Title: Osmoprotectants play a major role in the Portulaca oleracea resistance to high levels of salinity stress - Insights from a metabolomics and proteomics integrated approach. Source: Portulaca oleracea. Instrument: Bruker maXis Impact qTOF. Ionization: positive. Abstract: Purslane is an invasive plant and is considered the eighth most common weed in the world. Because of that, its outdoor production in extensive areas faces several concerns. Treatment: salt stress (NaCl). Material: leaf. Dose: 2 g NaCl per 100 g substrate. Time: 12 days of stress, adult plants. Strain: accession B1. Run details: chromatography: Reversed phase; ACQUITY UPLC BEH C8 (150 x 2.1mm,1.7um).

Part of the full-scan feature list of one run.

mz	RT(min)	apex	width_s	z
1025.831	16.33	1.8e3	29	1
1041.806	16.33	1.6e3	32	-
297.243	16.33	1.2e3	48	-
834.755	16.33	2.0e3	26	-
719.855	16.34	9.9e2	4	-
458.260	16.34	9.6e2	4	-
839.710	16.34	8.9e2	13	-
356.912	16.34	8.3e2	5	-
453.785	16.35	1.8e3	2	-
531.852	16.35	1.7e3	4	-
821.744	16.35	1.1e3	17	-
896.643	16.35	1.1e3	4	-
1013.227	16.35	9.4e2	19	-
521.772	16.35	8.2e2	4	-
513.843	16.36	2.1e3	4	-
379.014	16.36	1.8e3	4	-
523.864	16.36	1.2e3	4	-
848.769	16.36	1.1e3	5	-
777.900	16.36	9.5e2	5	-
563.576	16.36	9.4e2	49	-
751.539	16.36	9.3e2	20	-
469.800	16.36	8.7e2	3	-
954.685	16.36	8.6e2	20	-
526.431	16.37	8.0e2	8	-
720.190	16.38	1.2e3	17	-
522.599	16.38	9.0e2	14	-
509.850	16.38	8.6e2	15	-
470.333	16.38	1.0e3	13	-
719.602	16.38	9.6e2	14	-
739.203	16.38	8.7e2	4	-
855.683	16.39	1.4e3	17	-
868.123	16.39	9.5e2	52	-
1027.836	16.43	9.8e2	5	-
1043.815	16.43	1.2e3	11	-
897.143	16.43	1.0e3	12	-
482.405	16.44	1.0e3	13	-
642.803	16.44	8.1e2	4	-
817.668	16.45	1.1e3	39	-
491.838	16.45	9.6e2	6	-
922.721	16.45	9.1e2	15	-
304.897	16.46	1.4e3	42	-
687.606	16.47	1.9e3	24	1
797.743	16.47	1.3e3	25	-
731.612	16.47	8.3e2	4	-
797.914	16.47	9.2e2	9	-
356.908	16.48	1.3e3	14	-
874.970	16.49	8.5e2	8	-
979.812	16.50	9.2e2	11	-
705.583	16.50	8.6e2	12	-
781.060	16.52	9.0e2	8	-
704.584	16.52	1.3e3	34	-
778.233	16.52	8.6e2	26	-
1036.873	16.53	8.9e2	11	-
836.274	16.55	1.0e3	6	-
1521.975	16.55	8.6e2	10	-
762.714	16.56	1.0e3	11	-
378.902	16.56	9.5e2	11	-
1023.885	16.56	8.7e2	19	-
843.685	16.57	1.7e3	28	-
681.493	16.57	9.9e2	8	-
896.764	16.57	9.6e2	4	-
926.817	16.57	9.6e2	6	-
436.278	16.57	1.4e3	125	-
958.880	16.57	1.4e3	20	-
827.711	16.57	1.3e3	29	-
700.510	16.58	8.7e2	3	-
438.379	16.58	8.3e2	9	-
300.895	16.58	8.2e2	11	-
860.771	16.59	1.5e3	16	1
959.885	16.59	1.4e3	23	-
983.704	16.59	1.1e3	4	2
797.582	16.60	9.9e2	18	-
1064.901	16.61	9.8e2	20	-
623.032	16.61	8.3e2	2	-
844.688	16.63	8.7e2	23	-
767.665	16.64	1.2e3	18	-
429.374	16.64	8.4e2	11	-
513.841	16.65	8.3e2	6	-
783.643	16.66	1.6e3	15	-
984.897	16.66	1.2e3	30	-
897.144	16.66	9.1e2	13	-
926.165	16.66	8.7e2	35	-
665.623	16.67	1.1e3	12	-
777.900	16.67	1.0e3	8	-
768.669	16.67	8.6e2	15	-
751.537	16.67	8.1e2	17	2
430.245	16.67	1.1e3	14	-
976.827	16.67	1.1e3	13	-
797.914	16.67	8.3e2	7	-
306.895	16.68	1.2e3	18	-
985.901	16.69	1.1e3	22	-
290.183	16.69	8.3e2	16	-
545.509	16.70	1.8e3	12	-
546.513	16.70	1.1e3	11	-
816.927	16.70	1.1e3	14	-
356.910	16.70	8.4e2	18	-
999.815	16.71	1.7e3	13	-
415.431	16.71	1.3e3	13	-
871.705	16.72	2.0e3	11	-
681.596	16.72	1.4e3	12	-
